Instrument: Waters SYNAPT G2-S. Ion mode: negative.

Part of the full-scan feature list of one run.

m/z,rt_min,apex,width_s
264.8723,3.92,4.0e2,12
308.8747,3.92,2.9e2,11
184.8785,3.92,2.7e2,28
248.9015,3.92,2.5e2,11
326.9047,3.93,4.9e2,8
296.8221,3.93,3.3e2,5
170.9416,3.93,3.0e2,39
294.8314,3.93,2.9e2,27
335.8652,3.93,2.4e2,23
519.7863,3.93,2.4e2,15
230.9608,3.93,2.3e2,8
161.9259,3.93,2.0e2,8
207.9192,3.93,1.9e2,12
344.8645,3.93,1.9e2,8
478.7858,3.93,1.8e2,8
340.8570,3.95,5.5e2,15
326.8312,3.95,2.4e2,19
326.8590,3.95,1.8e2,6
480.8105,3.95,1.6e2,6
180.9257,3.97,3.9e2,13
152.9789,3.97,3.6e2,13
143.9381,3.97,2.9e2,15
318.8917,3.97,2.4e2,7
148.9010,3.97,2.0e2,8
324.8815,3.97,1.3e2,7
386.8437,3.97,1.2e2,9
342.8184,3.99,5.4e2,21
278.9036,3.99,5.2e2,7
437.8183,3.99,4.4e2,34
192.9294,3.99,3.9e2,9
523.7796,3.99,2.2e2,11
482.7942,4.00,4.8e2,14
225.8982,4.00,2.3e2,19
455.8017,4.00,1.9e2,7
457.7874,4.00,1.8e2,7
231.9333,4.02,4.8e2,38
394.8951,4.02,4.2e2,12
337.8674,4.02,3.0e2,11
334.8683,4.02,2.9e2,17
209.9260,4.02,2.3e2,6
100.9529,4.02,2.0e2,14
484.7954,4.02,1.8e2,16
424.8230,4.02,1.6e2,4
330.8822,4.02,1.5e2,11
210.9504,4.04,6.4e2,12
554.7221,4.04,2.8e2,17
164.8956,4.04,2.2e2,34
163.9280,4.04,1.7e2,14
450.8457,4.04,1.7e2,10
406.7984,4.04,1.6e2,9
332.8597,4.04,1.3e2,8
164.9278,4.05,4.2e2,8
147.9421,4.05,3.3e2,16
183.9129,4.05,2.3e2,20
385.8349,4.05,2.2e2,7
218.8661,4.05,1.6e2,14
476.7791,4.08,4.1e2,35
618.7686,4.08,3.9e2,9
394.8891,4.08,2.9e2,8
195.9123,4.08,2.9e2,11
233.1562,4.08,2.8e2,20
303.8668,4.08,2.5e2,15
443.8414,4.08,2.1e2,8
179.9814,4.08,1.8e2,9
136.9843,4.10,4.5e2,14
196.9220,4.10,3.6e2,6
270.8302,4.10,1.9e2,7
323.9051,4.12,2.2e2,11
321.8902,4.12,1.8e2,23
517.7869,4.12,1.7e2,10
462.8212,4.12,1.6e2,10
350.8627,4.12,1.5e2,13
191.9327,4.14,5.8e2,6
297.8273,4.14,4.3e2,7
184.9508,4.14,3.2e2,12
332.8687,4.14,2.4e2,20
338.8611,4.15,8.7e2,13
305.8628,4.15,5.4e2,6
147.8918,4.15,1.9e2,28
181.8979,4.15,1.8e2,14
521.7808,4.17,9.7e2,8
160.8927,4.17,3.6e2,17
342.8266,4.17,3.0e2,10
166.9083,4.17,2.9e2,6
304.9196,4.17,2.8e2,10
599.7264,4.17,1.9e2,12
478.7983,4.17,1.2e2,9
183.9136,4.19,2.4e2,28
519.7796,4.19,2.1e2,8
478.7812,4.19,1.9e2,14
184.9362,4.19,1.8e2,14
357.8406,4.19,1.5e2,18
540.8314,4.19,1.5e2,8
486.7710,4.20,3.2e2,53
144.9239,4.20,1.5e2,15
375.8425,4.22,3.9e2,13
294.8276,4.22,3.2e2,5
158.8927,4.22,2.7e2,11
311.8328,4.22,2.6e2,10
207.9787,4.22,2.4e2,11
205.9357,4.22,2.2e2,10
182.9015,4.22,2.1e2,9
480.7918,4.22,2.0e2,15
342.8194,4.24,6.5e2,7
264.8744,4.24,4.0e2,13
179.9374,4.24,2.5e2,11
143.9395,4.24,2.4e2,9
150.9811,4.24,2.3e2,15
469.8318,4.24,1.6e2,5
525.7415,4.24,1.4e2,7
230.9571,4.26,4.7e2,11
207.9180,4.26,2.8e2,13
237.9082,4.26,2.2e2,9
410.8134,4.26,1.3e2,6
453.7869,4.27,8.0e2,10
334.8653,4.27,4.0e2,25
437.8200,4.27,3.8e2,21
322.8900,4.27,3.2e2,28
289.8891,4.27,2.7e2,7
206.9196,4.27,2.4e2,17
182.9549,4.27,2.4e2,38
341.8406,4.27,2.4e2,14
178.9487,4.27,2.2e2,20
229.8754,4.27,1.5e2,12
335.8902,4.27,1.4e2,8
261.8726,4.27,1.0e2,8
408.8247,4.29,5.7e2,44
136.8624,4.29,4.7e2,13
523.7805,4.29,2.7e2,20
476.8116,4.29,2.5e2,7
421.7963,4.29,2.2e2,9
312.8580,4.29,1.4e2,4
341.1143,4.29,1.2e2,9
573.7968,4.29,1.2e2,9
505.8069,4.31,3.2e2,7
346.8916,4.31,2.4e2,11
211.9097,4.32,2.8e2,27
339.8305,4.32,2.7e2,16
163.9421,4.32,2.4e2,11
396.8428,4.32,2.1e2,24
340.8476,4.34,4.4e2,7
212.9172,4.34,4.4e2,12
310.8677,4.34,4.1e2,9
159.8937,4.34,2.9e2,7
336.8848,4.34,2.5e2,9
195.9073,4.34,2.1e2,12
238.9159,4.34,2.0e2,7
337.8672,4.34,1.9e2,10
78.9586,4.34,1.8e2,16
297.2465,4.34,1.6e2,5
241.9065,4.34,1.5e2,6
147.9422,4.36,3.8e2,7
242.9467,4.36,3.4e2,10
181.8988,4.36,2.3e2,10
148.9004,4.36,2.2e2,24
391.8914,4.36,2.1e2,12
150.9835,4.36,1.7e2,5
456.8649,4.36,1.7e2,23
492.7732,4.38,3.3e2,10
624.7217,4.38,1.2e2,9
196.9237,4.39,3.2e2,13
241.8926,4.39,2.9e2,10
421.8078,4.39,2.3e2,10
154.9612,4.39,2.0e2,7
486.7660,4.39,1.6e2,17
394.8942,4.42,4.8e2,10
192.9285,4.42,4.0e2,11
321.8891,4.42,2.7e2,13
197.8937,4.42,2.3e2,8
443.8299,4.42,2.3e2,8
599.7246,4.42,2.0e2,12
312.8392,4.42,1.8e2,11
339.2021,4.42,1.7e2,18
243.0339,4.44,4.0e2,8
318.9080,4.44,2.5e2,8
233.9320,4.44,2.3e2,33
519.7826,4.44,1.9e2,12
600.7224,4.44,1.9e2,11
182.9212,4.46,3.8e2,16
337.8621,4.46,3.3e2,27
165.9032,4.46,2.7e2,16
189.9317,4.46,1.4e2,7
326.8500,4.47,2.8e2,17
208.9790,4.47,2.8e2,7
222.9854,4.47,2.0e2,9
450.8453,4.47,1.2e2,11
191.9320,4.49,3.1e2,20
309.8574,4.49,2.6e2,59
457.7643,4.49,1.8e2,6
478.7846,4.49,1.0e2,6
443.8343,4.52,3.1e2,9
492.7842,4.52,2.4e2,10
184.9198,4.52,1.7e2,8
304.8668,4.52,1.6e2,11
392.8531,4.52,1.5e2,6
187.9421,4.54,4.1e2,39
326.8549,4.54,2.4e2,18
324.8647,4.54,2.1e2,27
160.8928,4.56,3.6e2,29
283.2672,4.56,2.8e2,14
476.8073,4.56,2.3e2,10
362.8733,4.56,2.3e2,12
473.8425,4.56,2.2e2,8
505.8040,4.56,2.0e2,7
352.8525,4.58,7.6e2,9
342.8151,4.58,4.6e2,26
264.8763,4.58,4.5e2,9
236.9294,4.58,3.8e2,12
191.9363,4.58,3.1e2,12
453.8218,4.58,2.3e2,14
424.8341,4.58,2.2e2,14
342.8266,4.58,2.1e2,6
205.9366,4.58,2.0e2,17
228.9608,4.59,4.1e2,31
295.9084,4.59,3.1e2,12
407.8206,4.59,3.0e2,6
158.8937,4.59,2.7e2,12
394.9009,4.59,2.6e2,10
349.8672,4.59,2.4e2,5
276.8955,4.59,2.3e2,8
376.8501,4.59,2.0e2,9
323.9010,4.61,5.3e2,5
204.9939,4.61,3.7e2,7
410.8044,4.61,3.6e2,4
180.9117,4.61,3.6e2,14
554.7269,4.61,3.2e2,13
211.9082,4.61,2.7e2,19
147.8921,4.61,1.9e2,17
237.9293,4.61,1.9e2,8
330.8082,4.61,1.5e2,8
334.8674,4.63,3.7e2,11
521.7816,4.63,3.4e2,5
455.7905,4.63,2.0e2,26
523.7777,4.63,2.0e2,7
144.9243,4.63,1.7e2,18
285.9087,4.63,1.7e2,8
150.9152,4.64,8.4e2,6
472.8371,4.64,5.4e2,20
308.8687,4.64,4.9e2,12
443.8406,4.64,4.4e2,7
396.8376,4.64,4.0e2,6
303.8686,4.64,3.5e2,13
164.8955,4.64,3.1e2,9
206.9174,4.64,2.3e2,18
589.7625,4.64,2.0e2,24
261.8746,4.64,1.9e2,9
296.8258,4.64,1.5e2,12
309.8677,4.66,2.7e2,6
289.8872,4.66,2.3e2,13
469.8376,4.66,2.3e2,13
192.9320,4.68,5.7e2,7
136.9836,4.68,5.3e2,16
466.8309,4.68,3.6e2,15
100.9530,4.68,2.2e2,15
353.8566,4.68,2.0e2,9
404.8479,4.70,3.9e2,20
233.1558,4.70,2.3e2,28
297.1573,4.70,1.8e2,7
410.8273,4.70,1.4e2,7
291.8896,4.70,1.3e2,10
218.9830,4.71,4.7e2,18
356.8345,4.71,3.4e2,14
294.8316,4.71,2.6e2,16
225.8985,4.71,2.3e2,27
338.8535,4.73,4.3e2,11
187.9292,4.73,2.3e2,25
474.8346,4.73,2.3e2,10
390.8752,4.73,1.7e2,11
651.7367,4.73,1.7e2,9
453.7888,4.76,7.7e2,12
278.9045,4.76,5.8e2,11
326.9049,4.76,5.3e2,47
186.9299,4.76,3.0e2,19
150.9820,4.76,3.0e2,39
231.9300,4.76,2.9e2,21
152.9799,4.76,2.7e2,12
486.7752,4.76,1.9e2,15
348.8459,4.76,1.5e2,10
304.9145,4.78,6.6e2,45
191.9311,4.78,5.2e2,13
498.7866,4.78,4.6e2,7
324.8805,4.78,3.7e2,18
196.9207,4.78,3.3e2,7
207.9191,4.78,2.9e2,11
318.8954,4.78,2.6e2,18
182.8973,4.78,2.6e2,48
276.8957,4.78,2.3e2,18
78.9579,4.78,2.2e2,6
183.9145,4.78,1.8e2,7
335.8884,4.78,1.5e2,8
362.8782,4.79,3.8e2,33
396.8429,4.79,3.5e2,16
325.1888,4.79,2.6e2,9
494.7930,4.79,1.9e2,5
163.9272,4.79,1.5e2,11
134.9913,4.79,1.5e2,9
195.9126,4.81,3.7e2,16
283.2657,4.81,3.7e2,17
396.8375,4.81,3.0e2,18
346.8921,4.81,2.8e2,5
208.9139,4.81,2.3e2,8
161.8912,4.81,1.1e2,10
291.8839,4.83,4.0e2,11
309.8632,4.83,3.4e2,11
540.8261,4.83,2.8e2,7
335.8626,4.83,2.2e2,19
392.8567,4.83,1.1e2,7
466.8163,4.84,4.7e2,13
534.8109,4.84,4.6e2,5
305.8600,4.84,4.0e2,23
143.9377,4.84,2.7e2,16
486.7639,4.84,2.7e2,8
385.8376,4.84,2.1e2,12
154.9590,4.84,1.6e2,16
296.8162,4.84,1.3e2,9
420.8429,4.86,4.0e2,21
188.9514,4.86,2.3e2,8
341.8404,4.86,2.3e2,17
205.9372,4.86,2.0e2,5
311.1699,4.88,4.6e2,9
160.8923,4.88,2.9e2,19
322.8916,4.88,2.9e2,8
150.9165,4.90,5.6e2,16
334.8669,4.90,3.2e2,3
234.7615,4.90,2.8e2,5
296.8213,4.90,2.5e2,10
311.8338,4.90,2.3e2,19
459.7662,4.90,2.1e2,12
453.8242,4.90,1.3e2,8
115.9209,4.91,3.0e2,20
339.8299,4.91,2.8e2,11
138.9078,4.91,1.5e2,6
325.1859,4.93,4.5e2,37
87.9248,4.93,3.3e2,23
342.8360,4.93,2.7e2,7
324.8587,4.93,2.2e2,14
186.8549,4.93,2.0e2,16
202.9136,4.93,1.7e2,19
490.7763,4.93,1.4e2,8
276.8988,4.95,3.7e2,44
589.7651,4.95,3.0e2,18
191.9388,4.95,2.1e2,8
147.8920,4.95,1.4e2,25
328.9021,4.95,1.4e2,9
152.9783,4.96,4.5e2,5
316.8679,4.96,2.5e2,18
356.8296,4.96,2.4e2,19
410.8124,4.96,1.9e2,12
305.8697,4.96,1.8e2,13
297.2455,4.96,1.5e2,12
457.7648,4.96,1.2e2,4
456.8601,4.98,2.7e2,8
534.8045,4.98,2.4e2,11
241.8923,4.98,2.4e2,6
164.9305,4.98,2.1e2,13
350.8328,4.98,2.0e2,13
480.8075,4.98,1.2e2,9
375.8446,5.00,6.8e2,19
207.9189,5.00,2.7e2,28
297.8292,5.00,2.7e2,25
350.8661,5.00,2.5e2,10
205.9357,5.00,2.3e2,8
339.8628,5.00,1.8e2,13
328.8851,5.00,1.7e2,12
318.9080,5.00,1.5e2,17
196.8889,5.02,4.8e2,4
192.9297,5.02,3.0e2,18
488.8094,5.02,2.3e2,57
206.9180,5.02,1.9e2,25
170.8709,5.02,1.8e2,12
322.8925,5.02,1.7e2,8
198.9365,5.03,5.6e2,25
182.9009,5.03,3.5e2,10
207.9770,5.03,3.4e2,17
234.9144,5.03,2.6e2,9
237.9083,5.03,2.3e2,12
222.9845,5.03,2.2e2,16
534.8206,5.03,2.1e2,9
209.9259,5.03,1.7e2,6
196.9432,5.03,1.7e2,5
494.7943,5.03,1.7e2,13
334.8665,5.05,5.1e2,7
340.8571,5.05,4.3e2,9
183.9136,5.05,2.5e2,13
339.2016,5.05,2.4e2,15
144.9222,5.05,2.2e2,7
305.8633,5.07,5.5e2,11
233.9314,5.07,3.9e2,8
161.9263,5.07,2.2e2,17
433.8192,5.07,2.2e2,10
344.8664,5.07,2.0e2,44
476.7726,5.07,1.9e2,8
210.9501,5.10,9.0e2,13
158.8925,5.10,3.6e2,29
394.8875,5.10,3.4e2,9
324.8631,5.10,3.2e2,19
160.9757,5.10,2.8e2,15
154.9466,5.10,2.1e2,19
472.8469,5.10,2.0e2,9
338.8426,5.10,1.8e2,16
